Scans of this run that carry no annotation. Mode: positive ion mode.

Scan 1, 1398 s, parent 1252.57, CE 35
954.31, int 100

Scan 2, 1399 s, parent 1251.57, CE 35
1010.07, int 100
495.32, int 63

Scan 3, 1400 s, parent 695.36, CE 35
677.20, int 100
667.10, int 31
663.16, int 26
658.96, int 43
645.11, int 13
538.06, int 65
506.33, int 18
473.25, int 12
462.42, int 17
455.58, int 12
447.27, int 17
429.35, int 30
411.18, int 11
372.95, int 22

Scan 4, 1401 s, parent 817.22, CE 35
798.29, int 10
772.65, int 11
743.21, int 15
707.20, int 5
554.07, int 5
508.81, int 4
500.01, int 5
470.87, int 5
438.00, int 5
347.02, int 100
332.25, int 8
331.04, int 7
309.01, int 47
233.03, int 4

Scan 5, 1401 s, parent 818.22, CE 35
802.60, int 14
800.65, int 17
787.00, int 12
786.38, int 84
777.71, int 85
744.52, int 12
736.38, int 100
687.60, int 18
680.02, int 59
666.04, int 20
642.03, int 12
348.15, int 24
347.16, int 67
309.15, int 13

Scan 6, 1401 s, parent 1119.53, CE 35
857.04, int 7
838.90, int 100
821.29, int 11
659.36, int 10
625.28, int 10
603.22, int 18
493.29, int 18
451.94, int 6

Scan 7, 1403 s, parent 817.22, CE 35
794.89, int 3
785.62, int 4
776.92, int 5
743.88, int 6
686.97, int 4
508.67, int 5
491.18, int 5
389.09, int 7
347.18, int 100
332.08, int 7
308.96, int 14
261.14, int 8

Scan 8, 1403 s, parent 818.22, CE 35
801.35, int 18
800.72, int 26
795.46, int 13
786.43, int 100
777.65, int 46
744.15, int 16
736.28, int 49
727.43, int 15
722.31, int 21
679.74, int 41
472.17, int 20
348.17, int 17
347.06, int 20
309.07, int 19

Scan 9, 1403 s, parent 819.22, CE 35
809.88, int 11
801.49, int 13
800.60, int 13
787.25, int 46
786.52, int 100
778.71, int 27
777.79, int 53
744.81, int 15
737.42, int 12
736.56, int 92
722.63, int 17
680.72, int 17
679.82, int 46
472.25, int 12

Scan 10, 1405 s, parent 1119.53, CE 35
957.11, int 4
893.51, int 3
839.54, int 4
838.84, int 100
820.92, int 5
773.31, int 6
663.02, int 9
555.11, int 4
501.28, int 5
493.00, int 16
467.04, int 4
451.04, int 3
405.17, int 6
391.24, int 5

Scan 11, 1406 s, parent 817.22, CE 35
802.28, int 7
800.23, int 10
772.62, int 6
743.32, int 8
686.99, int 23
643.95, int 8
509.09, int 24
482.19, int 7
395.10, int 9
388.97, int 25
347.11, int 100
332.08, int 16
309.14, int 41
280.96, int 13

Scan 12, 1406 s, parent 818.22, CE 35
786.34, int 83
777.64, int 44
744.34, int 26
743.58, int 24
737.49, int 12
736.36, int 75
679.80, int 43
674.00, int 11
666.04, int 11
642.36, int 11
348.24, int 17
347.07, int 100
332.20, int 27
309.22, int 44

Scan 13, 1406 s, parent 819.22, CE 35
801.22, int 42
787.42, int 24
786.55, int 100
778.76, int 17
777.94, int 58
761.53, int 10
745.42, int 10
744.62, int 11
736.93, int 25
736.31, int 54
722.86, int 13
680.75, int 22
680.04, int 52
666.24, int 19

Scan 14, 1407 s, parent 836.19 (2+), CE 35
1200.91, int 17
855.09, int 9
663.72, int 9
663.03, int 100
645.03, int 5
490.05, int 13
472.17, int 4
428.22, int 5
346.78, int 3

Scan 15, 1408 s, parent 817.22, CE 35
800.17, int 4
799.04, int 16
785.20, int 4
729.57, int 5
617.17, int 4
589.81, int 5
509.17, int 8
451.43, int 7
389.17, int 6
347.11, int 100
331.83, int 8
331.10, int 5
317.00, int 5
309.17, int 35

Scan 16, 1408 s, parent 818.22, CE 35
808.38, int 10
801.02, int 11
800.23, int 19
786.39, int 100
777.94, int 67
744.24, int 34
736.21, int 50
685.07, int 9
679.84, int 66
671.32, int 9
472.27, int 17
348.20, int 14
347.12, int 27
332.71, int 8

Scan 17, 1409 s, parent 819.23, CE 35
809.76, int 27
801.18, int 28
787.11, int 100
786.27, int 71
778.99, int 22
778.04, int 72
744.93, int 22
737.43, int 11
736.62, int 66
727.58, int 12
680.51, int 38
679.75, int 41
666.32, int 17
571.36, int 14

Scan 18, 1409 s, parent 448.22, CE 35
438.60, int 24
430.34, int 100
421.79, int 26
420.36, int 41
413.26, int 29
402.98, int 46
366.62, int 48
350.83, int 39
349.19, int 28
285.31, int 25
269.01, int 27
251.11, int 34
236.09, int 23
195.23, int 30

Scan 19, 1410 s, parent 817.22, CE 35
799.34, int 19
781.31, int 8
714.68, int 5
713.14, int 5
640.99, int 9
549.17, int 10
545.12, int 7
514.32, int 7
509.01, int 9
479.17, int 10
359.36, int 5
347.12, int 100
309.11, int 29
289.19, int 16

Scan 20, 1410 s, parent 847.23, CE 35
829.00, int 49
811.50, int 51
795.41, int 67
773.30, int 92
772.39, int 52
708.33, int 58
627.41, int 57
594.90, int 90
500.97, int 71
364.27, int 47
360.23, int 61
346.92, int 48
339.48, int 100
303.36, int 47

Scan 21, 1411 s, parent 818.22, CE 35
808.41, int 21
802.14, int 19
801.09, int 26
795.62, int 16
786.38, int 100
777.72, int 74
744.72, int 22
743.67, int 20
736.31, int 100
722.46, int 21
686.85, int 15
679.75, int 44
642.35, int 18
347.10, int 28

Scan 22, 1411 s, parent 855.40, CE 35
837.33, int 16
693.26, int 26
679.07, int 100
674.99, int 12
643.12, int 15
625.03, int 12
535.06, int 17
509.12, int 11
431.24, int 39
413.26, int 14
395.25, int 32
358.84, int 17
341.51, int 15
285.36, int 16

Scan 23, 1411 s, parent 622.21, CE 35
374.09, int 100
177.12, int 28

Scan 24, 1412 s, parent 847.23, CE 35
829.06, int 42
815.16, int 37
812.18, int 51
754.88, int 24
723.86, int 24
718.46, int 29
701.96, int 24
671.15, int 24
528.06, int 46
509.18, int 25
473.01, int 32
359.28, int 39
347.12, int 100
339.23, int 47

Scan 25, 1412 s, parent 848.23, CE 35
829.98, int 100
814.48, int 41
809.08, int 39
801.66, int 43
770.75, int 60
747.38, int 42
720.93, int 37
685.36, int 69
668.22, int 32
653.43, int 34
491.25, int 52
348.11, int 31
347.03, int 39
339.48, int 33

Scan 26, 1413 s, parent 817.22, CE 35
800.97, int 77
795.09, int 52
785.33, int 47
743.57, int 62
729.37, int 45
686.96, int 81
653.60, int 100
632.38, int 36
591.13, int 42
573.70, int 36
551.32, int 41
459.92, int 52
347.28, int 57
331.78, int 35

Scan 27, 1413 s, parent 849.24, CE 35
811.39, int 92
799.18, int 82
774.48, int 47
760.54, int 37
686.45, int 43
678.25, int 49
653.89, int 48
620.63, int 59
589.92, int 86
505.24, int 41
362.30, int 76
349.29, int 79
340.08, int 40
322.07, int 100

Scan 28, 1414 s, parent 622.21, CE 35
374.01, int 100
177.14, int 24

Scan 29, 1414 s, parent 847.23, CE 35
760.90, int 47
716.17, int 19
693.24, int 19
669.41, int 17
666.76, int 18
653.09, int 22
649.37, int 41
607.50, int 18
550.97, int 19
509.15, int 24
492.29, int 20
490.95, int 53
388.88, int 22
347.15, int 100

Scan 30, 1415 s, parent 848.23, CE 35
829.62, int 24
766.35, int 10
716.85, int 10
667.40, int 9
665.93, int 10
510.08, int 12
491.14, int 23
473.98, int 9
390.28, int 9
389.15, int 11
348.05, int 38
347.15, int 100
339.21, int 36
332.12, int 15

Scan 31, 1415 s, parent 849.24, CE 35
831.34, int 100
801.06, int 40
800.21, int 63
788.23, int 73
729.82, int 24
717.11, int 77
686.63, int 25
673.61, int 31
567.25, int 80
565.12, int 44
429.66, int 49
389.47, int 28
348.20, int 17
347.32, int 62

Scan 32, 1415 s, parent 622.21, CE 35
374.11, int 100
177.10, int 30

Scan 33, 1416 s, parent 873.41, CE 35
855.17, int 100
850.56, int 19
841.31, int 59
766.73, int 35
758.53, int 47
692.27, int 26
679.35, int 20
678.22, int 13
675.20, int 17
661.17, int 16
525.24, int 45
413.25, int 38
374.83, int 11
287.10, int 20

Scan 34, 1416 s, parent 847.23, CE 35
819.74, int 58
798.69, int 58
716.75, int 30
716.03, int 42
711.60, int 76
685.04, int 100
670.47, int 39
636.36, int 47
477.26, int 32
425.52, int 28
385.21, int 36
371.04, int 21
347.17, int 52
339.17, int 28

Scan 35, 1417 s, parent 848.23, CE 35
830.25, int 13
829.28, int 11
687.32, int 12
685.84, int 17
671.17, int 9
509.06, int 13
492.20, int 16
491.15, int 15
389.31, int 12
348.17, int 38
347.05, int 100
340.04, int 15
339.05, int 47
332.12, int 15

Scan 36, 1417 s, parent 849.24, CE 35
831.06, int 100
803.24, int 13
793.13, int 25
763.07, int 19
731.14, int 60
717.36, int 50
687.62, int 14
538.63, int 30
510.56, int 21
424.26, int 11
407.30, int 16
348.18, int 53

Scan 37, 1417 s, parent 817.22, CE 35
798.99, int 12
763.30, int 3
743.55, int 9
710.63, int 4
687.10, int 4
509.12, int 6
389.11, int 5
347.12, int 100
332.11, int 9
309.12, int 20

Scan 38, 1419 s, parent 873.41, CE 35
855.16, int 100
837.42, int 18
827.65, int 45
793.64, int 26
729.65, int 13
692.29, int 30
679.31, int 28
661.35, int 30
586.98, int 14
545.24, int 11
525.25, int 11
487.24, int 21
448.94, int 17
333.34, int 22

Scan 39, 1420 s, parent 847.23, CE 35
827.24, int 74
814.88, int 32
808.37, int 78
803.78, int 54
802.32, int 39
794.23, int 54
785.35, int 28
715.47, int 36
599.61, int 27
509.18, int 58
500.72, int 48
423.27, int 34
389.17, int 100
347.06, int 43

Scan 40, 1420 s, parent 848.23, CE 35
829.25, int 7
816.24, int 9
809.49, int 8
799.69, int 14
667.07, int 9
612.83, int 8
536.01, int 8
524.18, int 15
389.11, int 15
348.26, int 56
347.23, int 100
339.96, int 22
339.11, int 42
332.17, int 13

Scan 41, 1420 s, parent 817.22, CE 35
750.96, int 4
508.97, int 11
389.27, int 4
347.07, int 100
332.19, int 15
309.03, int 25

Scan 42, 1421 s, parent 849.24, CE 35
816.95, int 20
810.64, int 100
676.30, int 15
670.60, int 32
669.17, int 14
650.57, int 17
648.97, int 46
570.46, int 18
560.40, int 14
523.27, int 23
433.14, int 46
407.30, int 18
389.18, int 13
270.07, int 26

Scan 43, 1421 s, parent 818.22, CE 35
801.20, int 10
800.12, int 14
786.38, int 100
777.68, int 44
744.37, int 15
743.40, int 15
736.36, int 54
687.70, int 24
679.92, int 38
665.96, int 30
642.46, int 9
348.12, int 34
347.12, int 49
309.01, int 10

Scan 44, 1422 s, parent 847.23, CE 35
829.13, int 6
824.51, int 12
716.09, int 15
614.86, int 8
611.42, int 7
491.22, int 7
389.20, int 8
347.19, int 100
345.28, int 9
339.19, int 40
332.15, int 14
321.28, int 9
316.04, int 6
254.87, int 11

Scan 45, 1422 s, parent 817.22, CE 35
794.76, int 7
738.35, int 3
509.06, int 4
491.05, int 4
347.08, int 100
332.12, int 19
317.10, int 5
309.11, int 25
289.02, int 5

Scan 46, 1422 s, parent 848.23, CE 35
830.31, int 54
816.38, int 45
815.54, int 36
790.12, int 39
758.12, int 26
684.67, int 23
542.99, int 100
513.09, int 19
348.10, int 52
347.24, int 31
340.25, int 29
339.25, int 14
332.98, int 16
291.99, int 21

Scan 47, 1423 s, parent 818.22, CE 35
800.55, int 14
786.35, int 100
778.03, int 33
744.45, int 16
743.51, int 19
736.36, int 61
722.36, int 21
679.91, int 57
665.86, int 19
348.13, int 45
347.08, int 44
332.15, int 9
310.20, int 9
309.15, int 12

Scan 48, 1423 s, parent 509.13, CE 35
347.07, int 34
333.05, int 100

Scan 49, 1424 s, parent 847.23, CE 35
825.01, int 7
791.88, int 5
785.10, int 5
758.25, int 6
757.44, int 4
665.82, int 4
509.07, int 11
501.22, int 8
491.01, int 7
423.51, int 4
389.01, int 21
347.14, int 100
338.99, int 31
331.95, int 14

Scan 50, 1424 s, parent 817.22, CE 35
785.52, int 4
784.19, int 3
727.23, int 4
705.27, int 6
509.10, int 8
393.20, int 4
392.10, int 4
347.21, int 100
332.12, int 21
331.14, int 5
309.05, int 37
307.20, int 4
273.22, int 3

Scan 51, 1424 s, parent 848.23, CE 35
829.74, int 25
700.15, int 29
684.67, int 18
678.63, int 44
508.86, int 15
500.58, int 17
419.10, int 22
389.28, int 28
383.58, int 19
348.12, int 35
347.10, int 100
340.04, int 14
339.03, int 26
332.18, int 65

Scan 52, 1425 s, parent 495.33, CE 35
477.18, int 27
459.17, int 100
441.34, int 11
373.20, int 3
371.24, int 33
333.18, int 31
303.27, int 14

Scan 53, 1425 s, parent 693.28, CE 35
675.12, int 100
661.20, int 16
657.25, int 39
643.13, int 22
625.23, int 4
445.23, int 4
287.21, int 4

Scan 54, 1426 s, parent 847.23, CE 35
828.82, int 16
803.33, int 4
684.40, int 4
667.18, int 4
636.52, int 5
605.72, int 4
491.02, int 7
394.08, int 6
389.21, int 7
358.91, int 4
347.09, int 100
339.16, int 31
332.16, int 14
321.11, int 5

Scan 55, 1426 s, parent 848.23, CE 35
830.52, int 53
829.82, int 23
755.07, int 44
752.39, int 26
681.00, int 14
517.89, int 20
473.11, int 20
389.05, int 15
348.32, int 19
347.20, int 100
338.83, int 63
333.06, int 38
332.14, int 29
318.01, int 25

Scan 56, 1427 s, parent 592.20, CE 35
416.16, int 3
344.10, int 100
177.15, int 27

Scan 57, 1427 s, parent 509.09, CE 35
347.08, int 43
333.10, int 100

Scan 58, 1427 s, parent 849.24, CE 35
831.09, int 28
825.94, int 38
817.16, int 100
786.58, int 19
781.99, int 18
760.26, int 39
700.10, int 25
651.25, int 90
488.47, int 26
391.22, int 30
348.14, int 69
347.17, int 26
339.18, int 32
305.24, int 16

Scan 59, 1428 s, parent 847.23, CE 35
828.68, int 16
685.18, int 16
667.23, int 17
630.70, int 12
514.92, int 9
389.08, int 41
371.02, int 7
359.02, int 8
347.22, int 100
339.20, int 45
332.23, int 13
322.91, int 11
291.00, int 10
289.14, int 8

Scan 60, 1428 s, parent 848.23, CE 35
810.55, int 69
786.33, int 46
772.33, int 45
754.52, int 44
685.30, int 42
671.84, int 100
630.69, int 58
509.86, int 51
473.03, int 37
413.38, int 61
368.06, int 37
348.13, int 43
347.05, int 83
340.36, int 64

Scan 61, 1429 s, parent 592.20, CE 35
344.10, int 100
177.13, int 29

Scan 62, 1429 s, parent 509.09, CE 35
347.11, int 96
333.06, int 100

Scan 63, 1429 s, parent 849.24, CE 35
831.07, int 100
773.13, int 35
710.19, int 34
687.24, int 20
673.53, int 28
541.69, int 48
432.29, int 48
424.78, int 27
409.14, int 57
390.23, int 22
347.96, int 63
347.26, int 56
341.35, int 20
281.07, int 31

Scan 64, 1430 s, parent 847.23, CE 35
834.99, int 24
828.86, int 17
817.23, int 20
811.03, int 18
735.42, int 11
685.20, int 28
679.93, int 10
571.46, int 13
518.16, int 16
492.39, int 16
491.33, int 8
394.24, int 28
347.05, int 100
339.07, int 18

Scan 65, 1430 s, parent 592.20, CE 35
416.19, int 3
344.10, int 100
177.12, int 25

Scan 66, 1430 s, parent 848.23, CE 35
831.47, int 57
830.24, int 57
814.05, int 100
686.30, int 97
672.59, int 14
671.79, int 12
519.20, int 19
441.22, int 32
395.07, int 25
394.19, int 10
390.13, int 28
389.14, int 17
348.49, int 46
347.15, int 48

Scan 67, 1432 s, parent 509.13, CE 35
347.03, int 95
333.07, int 100

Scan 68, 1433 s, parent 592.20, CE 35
344.09, int 100
177.16, int 26

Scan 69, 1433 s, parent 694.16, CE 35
676.19, int 100
666.24, int 8
658.19, int 36
644.22, int 10
614.34, int 8
509.29, int 6
443.03, int 6
366.99, int 6
320.98, int 17
319.37, int 6
304.34, int 6
284.38, int 8
265.18, int 5
213.32, int 6

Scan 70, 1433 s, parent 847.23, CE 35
794.21, int 100
777.38, int 43
684.93, int 69
639.41, int 49
637.28, int 25
621.58, int 33
620.55, int 51
489.91, int 64
423.31, int 31
405.11, int 36
394.42, int 45
347.12, int 33
331.87, int 38
323.45, int 93

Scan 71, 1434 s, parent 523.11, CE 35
347.07, int 100

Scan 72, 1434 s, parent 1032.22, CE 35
1007.99, int 81
784.92, int 100
594.40, int 64

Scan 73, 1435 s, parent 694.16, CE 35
676.09, int 100
662.24, int 26
658.04, int 4
650.32, int 5
644.07, int 18
600.33, int 10
507.04, int 6
446.20, int 14
418.28, int 3
366.54, int 3
337.96, int 5
336.05, int 4
321.08, int 12
273.38, int 11

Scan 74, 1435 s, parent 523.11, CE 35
347.07, int 100

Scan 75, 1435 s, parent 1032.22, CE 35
988.17, int 100
856.28, int 25
803.26, int 73
675.08, int 24
611.36, int 19
428.40, int 72

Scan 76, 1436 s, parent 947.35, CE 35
929.29, int 29
910.70, int 12
906.04, int 100
891.27, int 21
785.23, int 34
767.34, int 13
623.39, int 37
509.21, int 27
467.80, int 33
449.37, int 50
382.92, int 18

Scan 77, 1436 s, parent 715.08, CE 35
654.72, int 100
594.74, int 18
582.85, int 74
550.82, int 10
540.71, int 46
532.96, int 8
522.77, int 15
510.58, int 5
480.71, int 15
478.65, int 8
468.76, int 12
450.95, int 13
409.07, int 35
367.10, int 20

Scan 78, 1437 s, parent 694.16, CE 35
676.08, int 100
662.22, int 24
658.33, int 35
643.99, int 8
626.41, int 6
595.76, int 6
565.30, int 8
551.17, int 8
519.20, int 5
485.13, int 17
481.89, int 6
301.04, int 5
288.25, int 13
279.05, int 8

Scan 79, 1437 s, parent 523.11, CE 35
347.07, int 100

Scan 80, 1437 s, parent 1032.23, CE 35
1008.56, int 33
1000.29, int 100
856.60, int 52
852.04, int 56
639.76, int 32

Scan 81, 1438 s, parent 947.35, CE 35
929.51, int 67
622.88, int 69
607.43, int 78
561.19, int 54
511.17, int 41
395.35, int 100

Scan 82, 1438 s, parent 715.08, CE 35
654.85, int 100
654.13, int 16
594.90, int 14
582.93, int 65
582.32, int 10
550.87, int 19
540.75, int 46
522.87, int 14
480.72, int 13
468.63, int 12
450.90, int 22
409.08, int 47
367.06, int 24
305.06, int 11

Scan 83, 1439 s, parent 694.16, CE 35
676.66, int 8
676.05, int 100
662.65, int 4
662.01, int 15
658.31, int 21
648.08, int 4
644.26, int 9
626.29, int 5
569.47, int 6
565.22, int 4
557.52, int 4
427.17, int 5
414.73, int 4
348.60, int 6

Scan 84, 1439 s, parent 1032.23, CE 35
982.41, int 33
888.41, int 22
885.16, int 8
870.06, int 38
804.67, int 100
693.87, int 15
551.68, int 19
428.20, int 21

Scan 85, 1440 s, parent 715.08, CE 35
654.67, int 100
594.82, int 13
582.79, int 81
550.82, int 13
540.76, int 41
532.86, int 4
522.69, int 15
480.67, int 15
468.56, int 14
450.97, int 17
409.06, int 40
376.92, int 5
367.04, int 18
305.08, int 7

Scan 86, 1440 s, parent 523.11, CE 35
347.09, int 100

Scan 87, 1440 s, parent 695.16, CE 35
677.13, int 100
663.17, int 65
659.14, int 47
650.96, int 27
645.28, int 39
644.29, int 38
631.09, int 37
596.26, int 20
595.42, int 22
519.10, int 38
514.67, int 22
502.96, int 14
447.38, int 37
429.48, int 20

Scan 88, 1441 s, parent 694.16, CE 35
676.24, int 100
675.11, int 8
669.21, int 7
662.26, int 16
658.13, int 11
644.46, int 13
643.35, int 7
565.08, int 18
524.79, int 8
457.11, int 6
439.68, int 6
427.49, int 9
392.44, int 6
320.39, int 6

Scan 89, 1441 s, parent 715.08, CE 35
654.84, int 100
654.22, int 17
594.80, int 20
582.74, int 73
550.78, int 16
540.81, int 39
532.78, int 7
522.80, int 22
480.72, int 15
468.54, int 12
450.84, int 12
409.02, int 47
367.03, int 31
305.05, int 7

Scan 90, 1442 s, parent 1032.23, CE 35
854.40, int 44
852.32, int 100
794.86, int 65
466.32, int 25

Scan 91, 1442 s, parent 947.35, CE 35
877.01, int 26
814.84, int 15
785.19, int 100
753.34, int 36
723.42, int 84
610.32, int 50
602.33, int 99
595.33, int 26
591.13, int 37
509.38, int 38
449.20, int 45

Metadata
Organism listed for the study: Spinacia oleracea
Mass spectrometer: LTQ-FT (Thermo Fisher Scientific)
Sample: tissue: leaf; cultivar: Kurohaminstarland; organism: Spinacia oleracea
Title: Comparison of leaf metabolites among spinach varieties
